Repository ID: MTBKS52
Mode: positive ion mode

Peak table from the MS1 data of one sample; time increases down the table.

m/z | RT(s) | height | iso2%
111.024 | 6 | 1.5e1 | -
186.962 | 6 | 3.1e1 | -
112.962 | 8 | 1.8e1 | -
258.890 | 8 | 1.5e1 | -
115.963 | 8 | 1.0e1 | -
139.969 | 10 | 1.3e1 | -
114.969 | 11 | 1.3e1 | -
118.942 | 12 | 1.4e1 | -
135.948 | 15 | 1.8e1 | -
114.970 | 17 | 1.3e1 | -
112.958 | 17 | 1.3e1 | -
143.964 | 20 | 2.1e1 | -
163.942 | 21 | 1.4e1 | -
145.928 | 22 | 2.2e1 | -
118.943 | 22 | 1.4e1 | -
159.970 | 22 | 1.1e1 | -
117.936 | 22 | 2.4e1 | -
135.946 | 23 | 1.5e1 | -
186.962 | 27 | 2.6e1 | -
145.931 | 27 | 2.2e1 | -
139.967 | 27 | 1.2e1 | -
143.960 | 30 | 2.8e1 | -
236.938 | 31 | 1.2e1 | -
107.950 | 32 | 1.2e1 | -
186.958 | 35 | 2.6e1 | -
118.941 | 35 | 1.4e1 | -
117.937 | 35 | 2.6e1 | -
114.966 | 35 | 1.2e1 | -
135.946 | 36 | 1.6e1 | -
241.883 | 36 | 1.3e1 | -
142.964 | 38 | 1.5e1 | -
186.961 | 39 | 2.5e1 | -
129.139 | 41 | 1.1e1 | -
146.164 | 41 | 3.5e1 | -
244.950 | 41 | 1.2e1 | -
443.873 | 42 | 4.9e1 | -
123.041 | 42 | 4.1e1 | -
869.830 | 42 | 4.1e1 | -
117.947 | 42 | 3.8e1 | -
130.018 | 42 | 3.0e1 | -
567.836 | 42 | 2.3e1 | -
714.779 | 42 | 2.2e1 | -
476.777 | 42 | 1.8e1 | -
724.874 | 42 | 1.8e1 | -
370.880 | 42 | 1.4e1 | -
262.877 | 42 | 9.1e0 | -
450.902 | 43 | 5.3e1 | -
525.898 | 43 | 5.0e1 | -
452.901 | 43 | 5.0e1 | -
557.860 | 43 | 4.7e1 | -
327.897 | 43 | 4.6e1 | -
754.860 | 43 | 4.1e1 | -
297.946 | 43 | 3.5e1 | -
451.906 | 43 | 3.5e1 | -
481.857 | 43 | 3.5e1 | -
529.864 | 43 | 3.4e1 | -
153.035 | 43 | 2.8e1 | -
354.938 | 43 | 1.8e1 | -
677.792 | 43 | 1.8e1 | -
568.843 | 43 | 1.7e1 | -
470.906 | 43 | 1.4e1 | -
105.967 | 43 | 1.0e1 | -
941.802 | 43 | 9.9e0 | -
755.854 | 43 | 4.4e1 | -
241.999 | 43 | 3.1e1 | -
152.037 | 43 | 3.0e1 | -
682.824 | 43 | 3.0e1 | -
156.016 | 43 | 2.6e1 | -
328.898 | 43 | 2.6e1 | -
616.835 | 43 | 1.4e1 | -
105.004 | 44 | 4.1e1 | -
185.962 | 44 | 2.9e1 | -
203.922 | 44 | 2.5e1 | -
1044.539 | 47 | 5.2e1 | -
158.917 | 50 | 4.3e1 | -
120.066 | 51 | 4.2e1 | -
170.045 | 51 | 3.8e1 | -
149.065 | 51 | 4.9e1 | -
169.056 | 51 | 3.5e1 | -
328.996 | 51 | 1.3e1 | -
324.007 | 52 | 2.5e1 | -
517.002 | 55 | 3.9e1 | -
471.082 | 55 | 2.4e1 | -
161.093 | 56 | 5.1e1 | -
134.045 | 56 | 4.9e1 | -
1189.432 | 56 | 4.8e1 | -
1050.339 | 56 | 4.3e1 | -
360.145 | 56 | 4.1e1 | -
191.103 | 56 | 1.4e1 | -
503.206 | 57 | 5.0e1 | -
1227.374 | 57 | 4.2e1 | -
1054.815 | 57 | 4.2e1 | -
204.090 | 57 | 4.0e1 | -
109.029 | 57 | 3.5e1 | -
1179.265 | 57 | 2.8e1 | -
462.181 | 57 | 2.7e1 | -
678.181 | 57 | 2.2e1 | -
189.038 | 57 | 1.8e1 | -
104.067 | 57 | 1.6e1 | -
932.231 | 57 | 1.5e1 | -
275.991 | 57 | 5.1e1 | -
136.062 | 57 | 5.0e1 | -
217.130 | 57 | 4.4e1 | -
205.121 | 57 | 3.7e1 | -
115.039 | 57 | 2.9e1 | -
664.121 | 57 | 2.7e1 | -
304.149 | 57 | 1.2e1 | -
805.184 | 58 | 3.5e1 | -
174.077 | 58 | 2.4e1 | -
843.144 | 58 | 5.2e1 | -
531.062 | 58 | 4.7e1 | -
859.112 | 58 | 4.1e1 | -
494.012 | 58 | 2.0e1 | -
368.007 | 59 | 3.0e1 | -
501.028 | 59 | 4.9e1 | -
537.078 | 59 | 3.1e1 | -
321.969 | 59 | 2.8e1 | -
324.011 | 60 | 2.5e1 | -
134.048 | 60 | 1.7e1 | -
233.981 | 60 | 1.6e1 | -
129.014 | 60 | 1.2e1 | -
497.027 | 61 | 1.1e1 | -
210.934 | 62 | 1.3e1 | -
248.048 | 62 | 1.7e1 | -
104.069 | 62 | 1.3e1 | -
143.955 | 62 | 9.1e0 | -
205.953 | 64 | 4.3e1 | -
189.044 | 64 | 1.5e1 | -
185.006 | 65 | 5.2e1 | -
277.035 | 65 | 3.0e1 | -
141.958 | 65 | 1.9e1 | -
410.011 | 65 | 1.2e1 | -
138.059 | 65 | 1.2e1 | -
527.160 | 66 | 1.0e1 | -
291.017 | 66 | 2.4e1 | -
102.057 | 66 | 1.1e1 | -
348.072 | 67 | 2.9e1 | -
324.974 | 67 | 2.7e1 | -
275.991 | 67 | 2.1e1 | -
363.002 | 67 | 3.6e1 | -
141.963 | 67 | 2.7e1 | -
231.968 | 67 | 2.4e1 | -
215.020 | 67 | 2.1e1 | -
286.930 | 67 | 1.7e1 | -
159.947 | 67 | 9.1e0 | -
261.053 | 68 | 2.8e1 | -
364.984 | 68 | 2.0e1 | -
369.015 | 68 | 1.6e1 | -
229.965 | 68 | 2.4e1 | -
215.973 | 68 | 1.0e1 | -
325.046 | 69 | 3.3e1 | -
113.965 | 70 | 3.1e1 | -
147.072 | 70 | 1.7e1 | -
177.039 | 71 | 4.8e1 | -
141.018 | 71 | 4.5e1 | -
129.021 | 71 | 2.6e1 | -
229.960 | 72 | 3.9e1 | -
215.014 | 72 | 3.1e1 | -
130.967 | 72 | 2.4e1 | -
128.954 | 73 | 3.0e1 | -
114.972 | 73 | 1.3e1 | -
130.051 | 74 | 2.0e1 | -
157.014 | 74 | 1.3e1 | -
111.033 | 74 | 1.1e1 | -
275.994 | 75 | 1.5e1 | -
174.080 | 75 | 1.0e1 | -
152.055 | 76 | 3.8e1 | -
128.951 | 76 | 2.5e1 | -
217.952 | 76 | 1.2e1 | -
139.029 | 77 | 1.4e1 | -
136.064 | 78 | 2.7e1 | -
396.038 | 78 | 1.4e1 | -
261.059 | 78 | 4.8e1 | -
146.094 | 78 | 4.4e1 | -
112.051 | 78 | 2.2e1 | -
246.146 | 78 | 1.7e1 | -
115.042 | 78 | 1.1e1 | -
277.031 | 79 | 3.3e1 | -
130.968 | 79 | 2.6e1 | -
127.039 | 79 | 1.0e1 | -
124.039 | 80 | 2.3e1 | -
148.063 | 80 | 1.8e1 | -
166.993 | 80 | 1.0e1 | -
227.015 | 81 | 4.1e1 | -
261.063 | 83 | 2.8e1 | -
128.954 | 83 | 2.8e1 | -
186.960 | 83 | 1.3e1 | -
273.950 | 85 | 1.7e1 | -
104.053 | 86 | 2.5e1 | -
111.029 | 86 | 9.3e0 | -
130.966 | 86 | 2.4e1 | -
269.966 | 86 | 1.3e1 | -
247.040 | 87 | 1.6e1 | -
141.960 | 87 | 5.2e1 | -
117.936 | 87 | 1.1e1 | -
308.090 | 88 | 2.0e1 | -
462.983 | 89 | 5.2e1 | -
113.023 | 89 | 4.9e1 | -
141.017 | 89 | 4.7e1 | -
143.034 | 89 | 3.7e1 | -
